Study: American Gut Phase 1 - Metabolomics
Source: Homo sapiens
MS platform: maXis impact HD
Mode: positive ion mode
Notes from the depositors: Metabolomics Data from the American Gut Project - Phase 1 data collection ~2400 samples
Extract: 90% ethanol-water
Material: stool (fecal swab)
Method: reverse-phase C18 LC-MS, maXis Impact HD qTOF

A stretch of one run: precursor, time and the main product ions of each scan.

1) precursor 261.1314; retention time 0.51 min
85.1008 14
116.9602 6
125.9893 9
174.9935 9
196.9005 11
205.0281 11
254.9277 7
261.1324 100

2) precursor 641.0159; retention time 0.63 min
214.9984 24
263.9250 20
292.8156 19
311.9519 50
329.9927 29
371.9660 25
393.9817 19
426.8348 29
488.9338 21
517.9960 51
538.0040 48
550.7614 28
555.9297 22
562.0040 20
563.9991 20
602.0254 100
624.9895 21
628.6927 20

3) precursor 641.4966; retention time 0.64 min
228.9747 58
247.9302 72
330.9525 44
337.1983 42
340.7928 74
346.9528 60
355.8203 51
377.9508 49
540.0280 77
556.8965 70
568.3406 77
569.3342 58
569.9127 100
582.0193 65
596.7911 58
602.0196 51
603.0328 60
631.5005 63

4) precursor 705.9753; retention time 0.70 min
258.9665 8
274.9363 8
334.7659 12
339.2139 7
386.8503 8
440.6630 11
533.7415 7
601.9954 10
602.0305 17
622.0627 10
622.6378 10
638.9724 7
644.0034 98
644.0611 20
654.8562 9
659.0637 7
704.0066 9
705.9851 100

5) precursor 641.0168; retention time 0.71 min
185.9559 24
246.9177 32
266.8286 26
267.9446 22
274.9373 22
311.1928 29
349.9655 42
393.9789 47
402.2129 27
525.3394 37
539.9997 28
542.7328 27
549.8987 41
562.0081 42
579.0989 38
581.7359 38
602.0176 100
602.1031 41

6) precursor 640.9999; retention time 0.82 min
77.9894 15
206.9671 13
226.9163 14
242.9256 17
269.9399 17
317.9998 26
369.9692 14
371.9662 19
380.9736 16
393.9829 20
414.9879 23
435.9908 13
440.7044 18
481.0022 15
494.7438 14
542.0101 23
602.0272 100
641.0089 76

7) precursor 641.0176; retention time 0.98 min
201.1331 48
228.9001 31
229.9167 32
311.9442 30
453.9981 35
538.0007 30
543.7549 39
554.9764 36
555.3284 30
566.4093 39
568.8690 34
582.7018 35
586.6264 51
590.4076 32
598.9719 32
602.0200 100
603.0243 39
617.9822 44

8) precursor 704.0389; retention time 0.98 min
151.1709 9
183.9631 7
188.9991 10
204.9641 7
212.9782 7
394.9683 7
475.2529 8
513.1917 8
536.8066 9
583.0148 9
601.2394 8
602.0191 18
624.2842 8
644.0175 100
645.0132 9
657.8152 7
659.9743 9
661.3817 7

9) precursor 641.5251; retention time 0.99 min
237.9729 43
290.9936 41
421.7095 48
435.9817 43
447.4238 44
459.9876 48
464.4147 52
479.9897 44
527.1620 50
527.4622 59
555.2010 44
558.2805 41
574.8253 44
582.0543 70
592.8264 44
602.0189 48
622.0248 100
639.9260 54

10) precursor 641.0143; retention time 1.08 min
208.9274 19
221.1627 21
263.9173 17
285.9382 28
350.9490 25
373.9613 21
393.9810 36
435.9967 16
518.7795 21
539.0025 17
540.0083 18
602.0366 92
632.7084 20
641.0192 100

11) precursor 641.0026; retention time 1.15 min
119.8986 19
219.0017 19
229.9172 48
248.9794 20
290.0063 17
318.9778 17
419.9617 31
442.9579 16
510.4283 33
517.9964 18
518.9888 26
538.8681 15
558.2194 19
567.1474 16
577.7925 18
602.0217 96
603.0370 18
641.0007 100

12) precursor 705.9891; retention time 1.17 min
84.0728 10
84.9092 8
84.9601 12
271.0005 8
278.8351 12
430.0892 8
448.9246 8
492.4879 12
498.0021 9
582.0049 9
602.0122 14
603.0106 9
639.9458 10
644.0111 100
644.9968 33
645.9350 8
646.0034 11
685.8381 12

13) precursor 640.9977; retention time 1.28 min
208.9646 15
227.9701 13
228.9323 12
282.9141 13
337.0336 14
356.8347 13
374.9747 26
393.8472 13
500.0043 13
507.7926 15
520.0000 22
521.9857 14
541.8744 19
559.9726 25
582.0187 27
602.0266 75
603.0062 15
641.0027 100

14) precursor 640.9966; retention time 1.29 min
120.9684 25
125.9919 28
267.9407 25
268.9873 24
289.9440 23
307.9552 27
331.9525 27
380.7797 23
437.9789 20
479.9865 25
542.0063 54
566.7704 20
582.0164 25
602.0248 53
619.2595 25
621.2582 20
639.1289 27
641.0056 100

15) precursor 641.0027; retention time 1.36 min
163.9514 16
190.9122 11
204.9730 12
247.9309 17
274.9231 13
291.9380 24
349.0172 18
509.1662 11
540.8921 15
541.9879 11
544.7267 13
557.9983 14
566.7941 17
568.7992 12
602.0262 57
603.0099 13
605.0308 12
641.0070 100

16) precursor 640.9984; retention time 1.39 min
230.9272 16
263.9420 21
288.9746 15
293.0012 15
312.8141 16
377.8987 21
413.9808 19
455.9918 25
466.2861 17
540.0074 17
541.9986 16
546.7972 19
570.2103 17
597.9561 18
598.1821 19
602.0177 59
622.0306 16
641.0029 100

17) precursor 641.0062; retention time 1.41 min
228.9113 20
266.9856 14
360.2551 14
414.9702 18
437.9884 20
462.7845 17
541.9517 16
542.0069 18
561.9630 16
562.0074 28
582.0311 28
592.0164 16
598.7747 16
602.0260 86
603.0311 41
604.0339 18
637.8202 18
641.0024 100

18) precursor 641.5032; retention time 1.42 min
212.9123 26
316.9474 23
331.9536 28
350.9555 22
390.8715 22
405.8501 26
437.9797 23
468.8131 24
483.7493 20
522.0054 23
562.0101 24
581.1388 31
582.0104 34
583.0349 19
602.0219 69
623.8774 38
639.9761 22
641.5046 100

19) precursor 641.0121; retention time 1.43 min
194.9548 34
274.9215 26
290.0020 32
295.1181 32
375.0344 30
413.9792 22
422.8539 39
447.1928 40
520.0120 24
539.8780 41
540.0270 23
584.6202 28
599.9892 22
600.0340 39
602.0150 100
603.0469 30
622.0356 34

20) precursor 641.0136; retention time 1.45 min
253.1377 16
300.0248 15
333.9532 17
345.7798 19
390.8012 16
400.9395 16
455.9935 17
498.0032 30
500.8942 17
520.0217 29
526.3820 23
533.8721 22
533.9369 19
539.8584 16
580.9174 16
582.0292 23
602.0123 46
641.0180 100

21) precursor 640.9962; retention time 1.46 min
250.9791 30
260.9409 56
287.9534 38
373.2708 56
373.9628 31
408.7629 61
444.9352 46
454.7734 33
518.0120 64
580.7744 54
582.0259 57
584.7128 33
597.9483 46
602.0222 100
603.0270 31
604.0598 34
617.9526 31
638.9819 38

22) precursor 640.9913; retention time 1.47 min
204.9715 13
206.9689 17
322.9949 15
323.8527 20
326.7543 12
339.2156 20
363.7384 16
372.7923 28
443.3521 15
493.9592 15
498.9000 14
539.9924 17
561.0596 15
571.4147 13
582.0154 28
602.0181 100
616.7177 12
625.7022 16

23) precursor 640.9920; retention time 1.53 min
248.9217 65
296.9416 68
328.0016 76
417.1865 76
443.1550 70
465.3292 73
475.3719 65
520.2526 73
525.7495 100
541.2505 54
562.0099 76
579.9666 95
594.8222 65
601.9741 76
602.0314 95
610.1287 76
620.1199 89
638.0436 81

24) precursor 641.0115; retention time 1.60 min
251.8456 16
269.9747 20
272.8325 17
331.2189 14
332.9406 19
388.9737 13
441.8831 12
457.0023 16
498.0238 13
518.0186 14
542.0014 14
546.2984 19
562.0015 15
583.0280 23
597.9512 14
602.0249 54
637.9655 19
641.0040 100

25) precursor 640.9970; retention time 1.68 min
168.0045 60
268.9165 58
271.9250 53
311.8745 63
335.0176 80
344.8699 83
371.9087 65
371.9679 55
433.7830 60
501.9846 58
518.0014 65
535.8289 73
551.3714 68
556.7864 73
584.7192 60
593.0546 65
602.0295 100
632.0883 65

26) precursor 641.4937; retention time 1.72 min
184.9371 15
212.9147 16
230.9289 23
247.9249 15
268.9763 17
289.9437 16
295.2006 13
373.9864 15
423.3390 17
439.2356 23
496.9316 13
551.8044 24
582.0233 13
596.0145 16
602.0245 100
611.8471 19
612.7886 13
622.0387 28

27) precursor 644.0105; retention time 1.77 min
249.9273 2
254.9315 4
274.9394 4
339.2287 3
484.9899 3
519.0250 3
521.9902 3
537.9415 3
542.0208 3
577.3677 4
580.9848 3
582.0184 3
599.6306 3
602.0101 7
641.0044 29
641.5019 11
642.0078 4
644.0089 100

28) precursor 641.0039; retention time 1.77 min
144.0005 13
167.9993 10
213.0863 14
220.9695 19
244.9275 13
336.9052 9
348.9372 10
351.9558 9
435.9829 15
456.7548 9
475.7821 9
542.0073 16
556.9419 10
599.8723 9
602.0151 34
635.1714 10
637.9606 9
641.0065 100

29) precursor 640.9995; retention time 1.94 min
206.9683 24
228.9125 28
248.9981 42
249.9644 29
419.9751 24
458.0119 28
497.7594 24
513.4158 26
517.9987 40
562.0016 27
586.2749 25
593.9539 24
598.9191 34
602.0121 94
614.0322 25
624.8267 36
638.1113 28
641.0004 100

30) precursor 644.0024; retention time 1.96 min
120.9763 2
151.9953 2
182.9680 2
316.9490 2
379.0883 2
434.9901 2
516.7760 2
518.0203 2
540.0060 4
569.7488 2
582.1215 2
602.0225 13
603.0267 2
624.8271 2
639.4689 2
640.9968 21
641.5033 7
644.0116 100

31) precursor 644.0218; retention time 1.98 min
219.8842 18
313.9381 17
333.7198 16
433.4906 26
457.9905 15
461.0605 21
482.4103 14
517.9940 20
539.2390 20
582.0229 15
595.9528 28
602.0285 71
603.0226 16
616.8301 14
617.9536 20
641.0023 100
641.2560 20
642.4947 16

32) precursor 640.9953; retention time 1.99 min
135.0047 18
163.1445 17
186.0154 18
189.9417 24
192.9493 18
331.9597 15
457.9774 15
458.1043 16
479.9791 16
501.9972 16
506.1588 22
540.7426 20
553.1633 16
582.0328 16
593.3861 17
593.9584 19
602.0236 100
603.0005 16

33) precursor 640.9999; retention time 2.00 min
269.9990 15
310.9969 19
330.9444 19
333.9411 17
348.8438 18
455.9971 14
463.7121 14
465.5513 15
498.9922 14
518.0032 33
540.0107 18
542.0173 16
555.9445 19
556.1813 23
602.0217 62
632.0470 20
637.9698 19
641.0018 100

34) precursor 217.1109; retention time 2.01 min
102.9731 47
126.9707 38
146.9880 60
173.0981 66
176.9377 100
176.9813 60
192.9470 51
212.9523 49

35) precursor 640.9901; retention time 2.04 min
204.9722 9
337.8846 11
384.7639 12
393.9736 13
395.4670 11
397.9699 15
456.9876 10
477.0507 11
478.9927 16
538.0051 19
561.8517 14
582.0184 12
585.9363 12
601.9388 13
602.0215 49
603.0209 18
622.0031 12
640.9973 100

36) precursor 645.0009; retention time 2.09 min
163.9584 27
247.9338 39
318.9991 51
393.9219 26
435.9792 25
438.9263 36
451.9975 29
459.9903 29
474.2909 26
486.0389 46
537.8304 25
539.7383 29
561.7678 27
579.0198 43
598.0704 27
602.0106 100
623.0353 25
641.4895 31

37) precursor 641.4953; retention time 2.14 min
245.9420 24
246.9410 27
287.9302 28
330.9389 24
341.9910 30
367.0585 24
369.8356 29
435.9709 26
436.9797 24
481.9786 25
531.1059 27
537.3599 34
575.8201 35
588.9829 46
602.0246 100
603.8565 42
624.3912 28
641.4938 43

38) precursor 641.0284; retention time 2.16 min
254.9197 14
263.9513 13
292.9929 22
320.6769 19
332.8195 16
393.9755 15
427.9306 21
463.7878 17
465.0637 16
467.1392 14
518.0026 21
522.6978 14
540.0074 24
544.9249 15
562.0094 14
602.0193 100
620.7775 14
639.3975 23

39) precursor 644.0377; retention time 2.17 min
350.7766 13
353.9689 21
373.9629 18
390.9285 16
486.9107 16
513.9395 15
541.9938 14
581.5617 20
591.9561 13
602.0299 69
603.0259 16
622.0445 14
637.9803 21
640.6073 18
641.0024 100
641.4485 14
641.5011 64
642.0782 17

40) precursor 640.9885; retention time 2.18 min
207.9554 11
212.9193 16
241.9469 11
248.9871 16
271.0058 16
360.8347 14
373.1024 14
393.9650 14
429.0569 12
457.9854 11
518.0032 21
562.0208 14
596.7620 20
598.8613 12
602.0220 100
624.7924 16
637.9847 20
640.9917 31

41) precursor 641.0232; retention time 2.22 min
150.9724 19
261.0548 21
282.1006 22
286.9957 28
288.9311 16
310.0189 22
313.3066 24
393.9742 16
406.9999 25
461.1160 24
470.1108 17
502.9893 16
506.8552 16
521.9976 19
558.1027 21
601.6766 22
602.0265 100
603.0293 17

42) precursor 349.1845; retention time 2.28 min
118.9247 5
166.9553 6
229.9247 5
245.0613 4
246.8591 5
248.9153 6
265.0580 5
281.2646 7
302.0405 6
304.1580 4
305.1330 6
305.3191 5
347.2556 5
349.1854 100

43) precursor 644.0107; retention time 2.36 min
181.2114 4
210.9142 7
246.9225 4
282.0334 4
317.8915 8
328.0167 5
362.7682 4
408.9752 3
455.9851 5
511.0672 5
551.9555 4
566.6304 6
597.9826 4
602.0231 8
640.9999 25
641.5201 4
641.7291 4
644.0131 100

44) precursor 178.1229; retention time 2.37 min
84.9604 5
90.0610 8
91.0540 12
119.0412 5
132.0057 5
135.9315 6
136.9299 11
149.0108 7
163.9956 8
178.1200 100

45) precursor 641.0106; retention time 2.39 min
247.9290 26
252.9392 40
272.9401 45
350.9068 26
393.8076 25
399.9679 44
457.9996 28
463.2667 25
482.7621 28
538.0085 42
554.4462 34
566.8873 40
598.8815 25
599.9656 34
602.0246 100
603.0136 61
606.0811 27
623.1190 25

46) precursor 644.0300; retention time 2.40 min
227.9212 29
266.8255 19
291.3494 18
326.8160 17
330.9418 23
383.0496 21
433.9888 22
446.8424 29
453.9908 22
460.9744 17
562.0079 23
577.1385 18
588.7814 24
602.0219 73
636.9576 19
640.9967 100
641.5011 63
641.9866 20

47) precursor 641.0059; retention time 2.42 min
83.0255 29
250.9470 19
272.9387 21
291.0019 21
301.8880 25
308.9959 35
351.9591 31
382.1956 20
384.4166 31
413.9984 35
503.7770 19
538.7378 20
582.0064 80
597.9559 20
600.8667 23
602.0179 79
637.9763 30
640.9976 100

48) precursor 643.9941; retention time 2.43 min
247.9352 9
337.2156 11
354.9700 9
374.0021 11
517.7717 10
520.0157 19
561.9974 13
581.2440 9
597.1952 10
602.0188 40
603.0276 18
621.9406 11
627.9658 9
637.9888 9
640.9985 100
641.5148 33
642.0089 21
642.4869 10

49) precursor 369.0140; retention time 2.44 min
87.0489 95
205.8345 80
227.9323 93
236.1189 71
244.9242 66
247.9392 100
257.8781 63
269.1358 71
309.9843 76
320.8842 68
325.1950 80
338.7345 68
339.2357 83
339.7099 63
341.0219 68
345.1700 83
349.0090 95
350.0349 78

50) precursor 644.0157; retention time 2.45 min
123.9955 7
229.9249 4
233.0077 7
339.9973 5
399.8162 5
481.9919 5
510.4215 6
540.8745 5
548.9552 5
562.0136 6
598.0869 6
602.0334 16
617.9888 5
638.8481 5
641.0005 47
641.7671 9
641.9907 6
644.0092 100

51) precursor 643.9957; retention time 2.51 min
191.9541 16
213.9669 14
329.9575 20
374.9570 16
409.8230 24
418.8853 14
464.9777 15
489.7899 14
538.0444 19
562.0281 23
582.0151 22
602.0287 31
640.8696 14
640.9056 17
641.0054 100
641.4910 30
641.6094 14
641.9861 15

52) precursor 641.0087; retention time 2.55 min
90.9744 21
195.0219 18
247.9271 17
355.9512 17
387.0609 18
410.1374 22
507.1294 17
512.2098 21
520.0007 21
522.0103 19
538.8991 16
543.0119 17
555.8039 15
582.0106 24
595.3387 17
602.0305 100
610.8034 24
622.0242 35

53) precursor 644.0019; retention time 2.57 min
206.9739 6
269.9415 6
311.0031 6
311.9455 6
320.8986 6
345.9439 6
416.8739 9
518.0099 6
522.9968 6
552.8875 6
568.8911 6
575.0776 7
579.6567 7
602.0170 24
603.0222 9
622.0374 8
641.0062 42
644.0102 100

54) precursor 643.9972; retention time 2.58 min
230.9229 10
254.9315 9
285.8551 12
322.0134 9
332.9440 11
413.9073 9
415.8094 10
454.4383 9
486.6895 10
520.8528 10
540.9926 9
542.0051 9
582.0347 12
602.0281 31
640.8909 15
641.0042 100
641.5090 42
642.0046 12

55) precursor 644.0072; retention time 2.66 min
229.9273 9
246.9675 12
366.8529 11
398.9732 14
502.5183 12
518.0051 8
538.0042 11
542.0093 8
568.3698 9
575.9518 11
601.9437 10
602.0142 15
603.0352 23
618.9526 9
637.9894 9
640.9985 25
641.2428 10
644.0118 100

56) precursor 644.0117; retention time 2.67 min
132.9917 4
247.9071 6
285.8760 5
420.4185 5
432.7726 5
499.9899 7
517.9941 6
531.5762 4
537.9941 4
559.9668 4
581.9983 5
599.9559 4
602.0218 18
608.6407 5
639.9625 5
641.0016 35
641.5087 11
644.0084 100

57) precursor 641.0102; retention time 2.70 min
203.9759 7
240.1475 12
273.9281 12
331.8865 10
353.9587 13
370.8893 10
382.3429 10
492.8507 7
524.9306 11
572.9796 8
591.6917 7
602.0281 28
603.0292 9
603.0850 7
622.0028 8
637.9622 8
638.1183 10
641.0032 100

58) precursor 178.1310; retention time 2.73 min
110.9121 25
114.9476 24
119.0494 100
120.0587 37
133.0644 34
136.0900 33
153.0362 26
159.9613 23

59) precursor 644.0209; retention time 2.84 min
174.9618 8
225.9493 10
227.9189 8
246.9250 8
391.9803 8
393.9643 12
406.9315 15
433.9894 9
463.0199 12
501.9778 8
565.1326 8
582.0184 9
591.3689 9
602.0040 15
622.0283 12
640.9999 100
641.5134 11
642.5190 8

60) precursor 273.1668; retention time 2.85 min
127.0074 4
161.0504 4
172.1167 4
203.9246 6
208.9575 4
209.1892 7
216.9455 4
228.8886 3
248.9084 4
252.0734 3
273.1667 100
